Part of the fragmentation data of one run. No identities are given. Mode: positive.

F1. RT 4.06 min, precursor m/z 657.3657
mz[657.367] = 100.

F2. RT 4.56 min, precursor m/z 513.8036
mz[133.086] = 100, mz[166.091] = 71.

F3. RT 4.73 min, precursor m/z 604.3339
mz[133.084] = 8, mz[177.114] = 6, mz[604.336] = 100.

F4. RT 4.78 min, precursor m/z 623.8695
mz[144.078] = 100, mz[166.086] = 27.

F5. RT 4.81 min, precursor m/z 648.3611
mz[133.085] = 9, mz[144.079] = 5, mz[166.088] = 5, mz[188.105] = 7, mz[210.116] = 10, mz[648.362] = 100.

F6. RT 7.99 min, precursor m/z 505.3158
mz[133.085] = 6, mz[239.150] = 9, mz[407.335] = 8, mz[429.318] = 100, mz[442.155] = 5, mz[460.156] = 6, mz[503.358] = 15, mz[505.313] = 15.

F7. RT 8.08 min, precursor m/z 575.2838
mz[149.023] = 6, mz[455.329] = 11, mz[495.328] = 4, mz[575.285] = 100.

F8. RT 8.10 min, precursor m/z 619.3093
mz[499.365] = 8, mz[619.309] = 100.

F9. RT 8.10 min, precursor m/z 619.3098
mz[499.361] = 7, mz[500.362] = 3, mz[539.348] = 2, mz[619.309] = 100.

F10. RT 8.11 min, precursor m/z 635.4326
mz[133.086] = 4, mz[553.315] = 4, mz[635.434] = 100.

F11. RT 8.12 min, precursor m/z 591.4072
mz[133.086] = 3, mz[257.250] = 2, mz[301.270] = 2, mz[327.202] = 4, mz[495.387] = 5, mz[591.408] = 100.

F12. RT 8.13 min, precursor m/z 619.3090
mz[142.941] = 2, mz[499.361] = 7, mz[500.369] = 3, mz[617.435] = 2, mz[619.311] = 100.

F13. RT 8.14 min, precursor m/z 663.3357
mz[371.162] = 3, mz[543.381] = 11, mz[544.406] = 2, mz[563.399] = 3, mz[661.392] = 4, mz[663.335] = 100.

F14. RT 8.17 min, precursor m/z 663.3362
mz[543.388] = 7, mz[563.387] = 5, mz[663.337] = 100.

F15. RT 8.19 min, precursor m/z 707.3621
mz[587.415] = 4, mz[707.363] = 100.

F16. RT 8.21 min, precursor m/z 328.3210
mz[104.071] = 20, mz[328.321] = 100.

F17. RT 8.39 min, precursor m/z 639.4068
mz[553.290] = 3, mz[639.407] = 100.

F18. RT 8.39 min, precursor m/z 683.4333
mz[683.433] = 100.

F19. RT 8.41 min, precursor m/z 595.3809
mz[595.381] = 100.

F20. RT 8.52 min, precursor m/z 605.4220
mz[605.425] = 100.

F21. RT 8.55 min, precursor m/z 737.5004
mz[737.500] = 100.

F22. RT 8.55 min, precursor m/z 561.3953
mz[561.397] = 100.

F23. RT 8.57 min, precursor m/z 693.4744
mz[693.476] = 100.

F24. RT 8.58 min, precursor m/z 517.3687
mz[517.371] = 100.

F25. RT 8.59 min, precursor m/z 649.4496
mz[133.087] = 1, mz[649.450] = 100.

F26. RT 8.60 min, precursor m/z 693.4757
mz[693.476] = 100.

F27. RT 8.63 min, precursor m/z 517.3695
mz[449.168] = 3, mz[517.369] = 100.

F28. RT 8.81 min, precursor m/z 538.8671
mz[102.067] = 31, mz[133.086] = 100, mz[144.077] = 77, mz[166.089] = 60, mz[177.113] = 51, mz[221.136] = 33, mz[289.159] = 32, mz[331.170] = 37, mz[333.191] = 75, mz[340.322] = 51, mz[341.323] = 25, mz[377.215] = 43, mz[479.250] = 27.

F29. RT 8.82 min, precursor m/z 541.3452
mz[133.088] = 5, mz[144.078] = 7, mz[166.088] = 7, mz[340.321] = 5, mz[377.223] = 5, mz[541.344] = 100.

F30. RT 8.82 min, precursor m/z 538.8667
mz[133.085] = 70, mz[144.076] = 45, mz[166.090] = 39, mz[177.113] = 59, mz[188.098] = 37, mz[283.264] = 36, mz[289.160] = 29, mz[340.324] = 100, mz[525.291] = 38.

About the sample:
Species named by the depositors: Homo sapiens
Acquired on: maXis
Material: child mattress dust
Health: no asthma
Study: Mattress Dust
Tags: asthma
MassIVE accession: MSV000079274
